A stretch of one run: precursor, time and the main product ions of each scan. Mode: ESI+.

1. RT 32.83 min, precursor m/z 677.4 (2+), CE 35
> 575.4 999
> 563.9 730
> 618.8 502
> 1034.6 412
> 921.6 386
> 659.6 351
> 668.4 335
> 989.5 316
> 609.9 295
> 579.4 287
> 874.4 249
> 517.9 214
> 480.2 164
> 613.4 160
> 822.4 151
> 658.5 150
> 555.0 147
> 628.0 140
> 775.4 132
> 1149.6 128
> 562.5 127
> 561.4 113

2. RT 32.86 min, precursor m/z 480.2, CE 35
> 253.1 999
> 352.1 789
> 452.2 370
> 462.4 357
> 381.2 210
> 334.2 200
> 461.8 190
> 365.2 172
> 435.2 137
> 235.0 133
> 237.1 79
> 408.3 73
> 434.3 72
> 445.2 70
> 337.3 70
> 451.6 61
> 336.1 52
> 463.3 45

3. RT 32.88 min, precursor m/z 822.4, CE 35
> 804.5 999
> 579.3 116

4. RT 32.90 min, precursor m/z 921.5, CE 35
> 903.6 999
> 804.4 543
> 579.3 478
> 793.6 464
> 694.4 379
> 893.4 338
> 902.8 247
> 822.6 199
> 806.5 191
> 480.2 184
> 707.5 165
> 678.4 140
> 570.3 130
> 904.5 127
> 793.0 103
> 765.5 102
> 561.4 91
> 676.4 88
> 885.4 85
> 875.4 80
> 551.3 79
> 886.5 72

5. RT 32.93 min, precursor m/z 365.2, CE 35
> 337.1 999
> 347.1 163
> 320.2 112
> 266.0 85
> 110.1 69
> 150.1 64
> 348.2 43
> 248.0 40

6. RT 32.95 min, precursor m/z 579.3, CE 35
> 561.3 999
> 551.2 751
> 480.3 333
> 462.2 273
> 534.4 180
> 253.2 170
> 560.4 130
> 451.3 119
> 464.3 119
> 352.2 119
> 533.5 96
> 334.2 77
> 543.1 74
> 442.1 69
> 434.2 66
> 343.1 57
> 423.2 56
> 351.3 52
> 450.7 48
> 508.3 46
> 562.4 44
> 544.2 42

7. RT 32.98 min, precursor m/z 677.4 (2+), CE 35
> 575.5 999
> 564.0 698
> 618.8 463
> 1034.6 443
> 921.5 401
> 609.9 383
> 579.3 325
> 659.6 304
> 668.5 294
> 989.5 273
> 658.6 195
> 517.9 180
> 874.5 171
> 627.8 157
> 480.2 156
> 561.4 145
> 613.5 144
> 1149.8 142
> 775.5 130
> 822.4 128
> 503.7 115
> 1126.5 110

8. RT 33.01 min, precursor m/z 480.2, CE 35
> 253.0 999
> 352.2 715
> 462.2 500
> 452.2 425
> 365.1 192
> 381.3 187
> 334.1 161
> 461.5 149
> 435.2 129
> 235.1 122
> 237.1 82
> 408.3 79
> 463.1 71
> 445.4 70
> 434.1 67
> 337.3 61
> 363.2 50

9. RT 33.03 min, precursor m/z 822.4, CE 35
> 804.4 999
> 579.3 105
> 707.6 51

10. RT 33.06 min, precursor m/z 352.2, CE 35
> 334.1 999
> 237.1 228
> 253.1 94

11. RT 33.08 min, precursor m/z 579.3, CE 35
> 561.2 999
> 551.3 532
> 480.2 247
> 462.2 202
> 534.3 151
> 253.0 122
> 542.9 118
> 451.3 103
> 352.2 100
> 464.3 100
> 334.1 75
> 484.9 74
> 442.2 66
> 558.9 59
> 562.4 53
> 533.2 52
> 543.9 50
> 351.2 49
> 465.1 47

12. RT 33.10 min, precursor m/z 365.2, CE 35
> 337.1 999
> 347.1 374
> 320.2 141
> 348.1 77
> 266.1 76
> 150.0 71
> 110.1 65
> 346.4 59

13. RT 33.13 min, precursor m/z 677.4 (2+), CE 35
> 575.5 999
> 564.0 651
> 618.9 549
> 1034.6 405
> 668.3 365
> 659.6 361
> 989.4 332
> 658.6 331
> 921.5 308
> 579.4 299
> 609.8 281
> 874.4 191
> 480.2 184
> 554.8 175
> 613.4 153
> 922.5 140
> 518.0 139
> 566.5 138
> 628.1 133
> 503.9 128
> 822.5 109
> 1149.6 107

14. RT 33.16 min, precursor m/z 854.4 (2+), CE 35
> 1132.5 999
> 697.4 674
> 1045.6 608
> 958.6 583
> 782.5 484
> 610.3 376
> 726.0 351
> 836.4 348
> 558.3 275
> 837.1 268
> 901.5 253
> 1279.7 213
> 844.4 190
> 1336.6 189
> 1133.6 184
> 645.3 160
> 993.4 155
> 835.7 154
> 553.3 148
> 1450.8 124
> 827.4 117
> 732.4 109

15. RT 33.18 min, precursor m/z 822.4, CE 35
> 804.4 999
> 579.3 106
> 707.7 52

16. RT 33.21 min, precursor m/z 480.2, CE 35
> 253.1 999
> 352.1 858
> 462.3 747
> 452.3 345
> 461.5 240
> 365.2 218
> 381.1 195
> 235.1 183
> 435.2 161
> 334.2 147
> 434.1 119
> 445.1 102
> 408.2 92
> 237.2 75
> 451.5 56
> 363.2 51
> 385.9 50
> 337.3 48
> 444.0 47
> 436.1 42
> 387.0 41
> 391.3 41

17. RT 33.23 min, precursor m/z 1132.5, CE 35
> 1114.7 999
> 1102.5 473
> 1114.0 300
> 1115.7 280
> 1084.5 280
> 1096.5 205
> 1097.5 196
> 1067.4 132
> 958.7 95
> 610.5 60
> 1027.7 57
> 1090.5 57
> 1066.2 55
> 593.4 49
> 940.5 46
> 1098.7 44

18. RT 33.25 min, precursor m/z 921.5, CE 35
> 903.0 999
> 903.7 816
> 804.4 739
> 793.6 632
> 579.2 530
> 694.6 443
> 822.5 320
> 893.6 300
> 480.4 232
> 806.4 220
> 875.6 175
> 902.1 171
> 707.6 166
> 807.1 161
> 884.8 160
> 892.8 146
> 906.1 118
> 775.4 117
> 876.8 111
> 551.2 104
> 669.4 101
> 693.9 99

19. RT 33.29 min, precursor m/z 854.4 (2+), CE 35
> 1132.5 999
> 697.3 840
> 1045.5 819
> 836.6 800
> 958.7 708
> 835.7 524
> 782.5 458
> 610.3 425
> 726.0 326
> 1133.6 287
> 901.4 281
> 1279.6 266
> 558.4 264
> 844.6 212
> 732.2 209
> 827.6 201
> 959.6 198
> 553.3 180
> 993.4 177
> 1080.6 175
> 739.8 174
> 540.3 169

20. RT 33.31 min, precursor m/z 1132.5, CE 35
> 1114.5 999
> 1102.5 375
> 1113.7 356
> 1115.5 190
> 1084.3 150
> 1097.7 145
> 1088.5 113
> 1096.7 106
> 958.2 79
> 1096.0 64
> 688.3 49
> 1067.7 47
> 1089.4 44
> 1079.2 41

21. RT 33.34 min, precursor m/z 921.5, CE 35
> 903.6 999
> 804.5 667
> 793.5 547
> 902.8 515
> 694.3 326
> 579.5 322
> 893.5 319
> 806.6 314
> 822.4 284
> 570.3 200
> 480.2 192
> 678.5 161
> 707.5 141
> 900.2 136
> 807.5 136
> 676.3 128
> 885.0 126
> 784.8 117
> 786.1 100
> 885.8 88
> 561.2 85
> 776.3 83

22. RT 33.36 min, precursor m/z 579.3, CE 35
> 561.3 999
> 551.3 424
> 560.6 328
> 480.2 250
> 534.6 166
> 462.2 139
> 542.9 113
> 451.3 111
> 562.3 111
> 465.0 107
> 253.1 101
> 559.0 98
> 464.3 93
> 519.4 89
> 533.6 88
> 484.9 80
> 352.1 69
> 442.3 54
> 486.0 50
> 237.1 48
> 334.2 46
> 550.4 46

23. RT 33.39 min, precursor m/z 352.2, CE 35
> 334.1 999
> 237.2 194
> 253.1 79
> 335.0 51

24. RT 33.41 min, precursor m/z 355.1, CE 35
> 267.1 999
> 337.0 434
> 284.8 159
> 336.2 150
> 339.1 54
> 338.0 47

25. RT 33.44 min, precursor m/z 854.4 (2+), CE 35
> 836.7 999
> 1132.5 935
> 697.4 710
> 1045.5 576
> 958.5 482
> 1133.5 403
> 726.1 370
> 782.7 321
> 610.3 307
> 959.5 270
> 835.8 238
> 1046.6 233
> 558.4 227
> 645.3 192
> 698.6 185
> 901.6 184
> 739.8 181
> 732.2 164
> 714.3 158
> 1279.6 157
> 670.4 157
> 818.7 146

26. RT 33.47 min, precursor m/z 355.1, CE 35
> 267.0 999
> 337.0 419
> 336.3 138
> 285.0 91
> 310.8 75
> 338.0 48
> 284.4 44
> 339.0 42

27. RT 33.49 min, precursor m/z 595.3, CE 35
> 577.3 999
> 576.4 105
> 559.0 58
> 500.9 42

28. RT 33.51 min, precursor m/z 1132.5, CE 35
> 1114.5 999
> 1113.5 196
> 1102.5 185
> 1084.6 154
> 1096.7 148
> 1115.6 122
> 1090.5 79
> 1095.8 66
> 1067.5 60
> 1097.5 56
> 1003.4 50
> 958.6 49
> 1031.6 47
> 680.6 46
> 1027.6 46
> 1088.4 44
> 901.6 42

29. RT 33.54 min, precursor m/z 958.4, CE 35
> 940.6 999
> 941.5 788
> 939.7 760
> 843.9 361
> 925.9 276
> 921.8 198
> 910.6 196
> 911.8 195
> 920.2 182
> 938.2 167
> 904.7 163
> 821.6 160
> 936.0 160
> 912.7 157
> 896.2 155
> 923.4 150
> 643.4 144
> 914.7 141
> 898.5 122
> 822.9 117
> 661.8 105
> 946.5 101

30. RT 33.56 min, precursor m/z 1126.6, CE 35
> 922.6 999
> 1108.7 801
> 1108.0 674
> 874.6 531
> 1009.4 371
> 694.3 348
> 807.4 318
> 1081.8 252
> 670.4 237
> 1103.4 182
> 1062.6 172
> 1011.8 169
> 1095.5 137
> 904.5 133
> 1084.6 129
> 1090.4 124
> 1010.9 123
> 1097.0 117
> 1089.4 116
> 1072.2 108
> 1098.9 105
> 1032.6 104

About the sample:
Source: Homo sapiens
Instrument: Thermo LTQ XL
Fraction: gel slice 9
Treatment: exercise on treadmill
Method: gel loaded with 175ug_Peptide
Material: sweat
Run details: chromatography: Reversed phase; Easy-Spray PepMap 50µm x 150µm, 100Å, 2µm
Study: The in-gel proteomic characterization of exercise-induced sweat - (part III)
